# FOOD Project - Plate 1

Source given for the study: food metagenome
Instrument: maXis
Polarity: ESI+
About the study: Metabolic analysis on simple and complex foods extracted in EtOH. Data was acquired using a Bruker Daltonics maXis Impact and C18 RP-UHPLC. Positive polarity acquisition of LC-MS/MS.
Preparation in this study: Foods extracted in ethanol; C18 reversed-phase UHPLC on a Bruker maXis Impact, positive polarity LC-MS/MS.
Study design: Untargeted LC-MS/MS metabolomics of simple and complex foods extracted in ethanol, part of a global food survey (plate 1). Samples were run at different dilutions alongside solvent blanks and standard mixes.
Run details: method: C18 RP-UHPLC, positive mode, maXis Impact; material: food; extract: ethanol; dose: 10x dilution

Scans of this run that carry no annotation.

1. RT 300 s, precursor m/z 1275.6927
| m/z | Intensity |
| :--- | :--- |
| 475.2218 | 999 |
| 583.3237 | 632 |
| 326.1704 | 342 |
| 638.3524 | 340 |
| 1057.5353 | 316 |
| 227.1022 | 294 |
| 476.2262 | 209 |
| 1032.6084 | 197 |
| 1058.5442 | 196 |
| 584.3260 | 153 |
| 342.1851 | 121 |
| 340.1643 | 117 |
| 1059.5406 | 115 |
| 537.3031 | 106 |
| 455.2682 | 96 |
| 585.3282 | 93 |
| 555.3298 | 92 |
| 1033.6106 | 92 |
| 199.1081 | 90 |
| 867.9639 | 87 |
| 868.4749 | 87 |
| 639.3575 | 87 |
| 682.3914 | 81 |
| 472.2910 | 81 |
| 871.4744 | 81 |
| 457.2622 | 79 |
| 872.4681 | 77 |
| 409.2454 | 77 |

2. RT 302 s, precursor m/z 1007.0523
| m/z | Intensity |
| :--- | :--- |
| 475.2227 | 999 |
| 583.3212 | 699 |
| 227.1031 | 696 |
| 340.1622 | 635 |
| 326.1734 | 518 |
| 300.1915 | 479 |
| 638.3510 | 414 |
| 453.2470 | 380 |
| 455.2641 | 335 |
| 249.1255 | 310 |
| 201.1238 | 307 |
| 136.0758 | 289 |
| 463.2543 | 283 |
| 226.1202 | 278 |
| 933.5434 | 276 |
| 342.1797 | 249 |
| 476.2249 | 227 |
| 584.3262 | 223 |
| 197.1281 | 208 |
| 707.3765 | 200 |
| 86.0957 | 199 |
| 217.1323 | 192 |
| 296.1955 | 191 |
| 809.4171 | 188 |
| 425.2513 | 181 |
| 609.3401 | 180 |
| 365.2202 | 178 |
| 472.2873 | 172 |

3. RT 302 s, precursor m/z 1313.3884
| m/z | Intensity |
| :--- | :--- |
| 475.2225 | 999 |
| 583.3230 | 569 |
| 1057.5400 | 355 |
| 326.1715 | 312 |
| 227.1029 | 295 |
| 476.2250 | 235 |
| 638.3515 | 231 |
| 1058.5416 | 218 |
| 584.3268 | 212 |
| 1032.6071 | 195 |
| 1033.6127 | 141 |
| 620.3441 | 137 |
| 455.2657 | 134 |
| 340.1624 | 128 |
| 984.5537 | 111 |
| 925.0063 | 104 |
| 1059.5437 | 95 |
| 603.2775 | 86 |
| 453.2440 | 86 |
| 409.2450 | 80 |
| 924.5063 | 79 |
| 639.3526 | 78 |
| 477.2202 | 78 |
| 395.2636 | 73 |
| 985.5594 | 71 |
| 342.1799 | 71 |
| 249.1258 | 67 |
| 682.3912 | 66 |

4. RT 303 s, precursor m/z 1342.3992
| m/z | Intensity |
| :--- | :--- |
| 475.2217 | 999 |
| 583.3237 | 554 |
| 1057.5378 | 335 |
| 227.1025 | 293 |
| 326.1704 | 281 |
| 476.2255 | 243 |
| 1032.6083 | 219 |
| 638.3499 | 211 |
| 1058.5435 | 192 |
| 584.3279 | 166 |
| 455.2655 | 138 |
| 1033.6129 | 122 |
| 300.1929 | 102 |
| 603.2827 | 95 |
| 477.2256 | 94 |
| 707.3733 | 94 |
| 1059.5422 | 93 |
| 1071.5911 | 90 |
| 968.5236 | 87 |
| 639.3538 | 77 |
| 308.1953 | 76 |
| 340.1601 | 70 |
| 342.1801 | 70 |
| 463.2538 | 70 |
| 249.1287 | 69 |
| 409.2441 | 68 |
| 682.3885 | 67 |
| 908.4854 | 67 |

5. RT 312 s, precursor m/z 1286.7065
| m/z | Intensity |
| :--- | :--- |
| 489.2373 | 999 |
| 583.3209 | 696 |
| 1071.5547 | 432 |
| 227.1044 | 310 |
| 490.2383 | 297 |
| 340.1926 | 267 |
| 640.3623 | 249 |
| 584.3263 | 248 |
| 541.2954 | 207 |
| 312.1918 | 183 |
| 1072.5555 | 183 |
| 875.4692 | 150 |
| 342.1836 | 140 |
| 491.2410 | 140 |
| 455.2701 | 138 |
| 244.1274 | 135 |
| 935.5482 | 132 |
| 395.2676 | 123 |
| 876.4714 | 122 |
| 682.3906 | 116 |
| 296.1976 | 111 |
| 1073.5519 | 98 |
| 199.1065 | 94 |
| 809.4136 | 92 |
| 926.5045 | 85 |
| 936.5621 | 84 |
| 440.2549 | 83 |
| 523.2892 | 81 |

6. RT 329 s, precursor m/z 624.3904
| m/z | Intensity |
| :--- | :--- |
| 622.0289 | 999 |
| 540.0059 | 103 |
| 477.9883 | 37 |
| 558.0159 | 36 |

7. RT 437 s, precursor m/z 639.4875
| m/z | Intensity |
| :--- | :--- |
| 357.2319 | 999 |
| 375.2411 | 512 |
| 339.2206 | 463 |
| 639.4882 | 222 |
| 358.2372 | 179 |
| 340.2235 | 128 |
| 376.2413 | 121 |
| 359.2383 | 43 |
| 339.1622 | 41 |
| 341.2348 | 37 |
| 321.2045 | 32 |

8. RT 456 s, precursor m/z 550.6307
| m/z | Intensity |
| :--- | :--- |
| 550.6284 | 999 |

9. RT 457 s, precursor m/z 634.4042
| m/z | Intensity |
| :--- | :--- |
| 493.3913 | 999 |
| 494.3937 | 387 |
| 109.1006 | 132 |
| 155.1084 | 69 |
| 339.2935 | 61 |
| 173.1186 | 60 |
| 495.3896 | 57 |
| 616.4047 | 50 |
| 265.2530 | 48 |
| 247.2431 | 43 |
| 352.1476 | 39 |
| 121.1003 | 37 |
| 493.3005 | 37 |
| 181.1432 | 33 |

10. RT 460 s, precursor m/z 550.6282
| m/z | Intensity |
| :--- | :--- |
| 550.6301 | 999 |
| 298.3408 | 53 |

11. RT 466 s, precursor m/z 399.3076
| m/z | Intensity |
| :--- | :--- |
| 399.3087 | 999 |
| 115.9630 | 100 |
| 379.3142 | 51 |
| 133.9758 | 45 |
| 116.9766 | 44 |

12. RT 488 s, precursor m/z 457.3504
| m/z | Intensity |
| :--- | :--- |
| 457.3493 | 999 |
| 184.8904 | 45 |

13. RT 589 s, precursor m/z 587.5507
| m/z | Intensity |
| :--- | :--- |
| 587.5486 | 999 |
| 80.9488 | 44 |

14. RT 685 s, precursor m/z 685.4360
| m/z | Intensity |
| :--- | :--- |
| 685.4361 | 999 |
| 129.9909 | 29 |

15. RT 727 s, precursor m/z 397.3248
| m/z | Intensity |
| :--- | :--- |
| 379.3146 | 999 |
| 380.3154 | 365 |
| 397.3249 | 216 |
| 381.3146 | 162 |
| 321.3243 | 124 |
| 168.0746 | 82 |
| 319.3104 | 62 |
| 380.2644 | 44 |
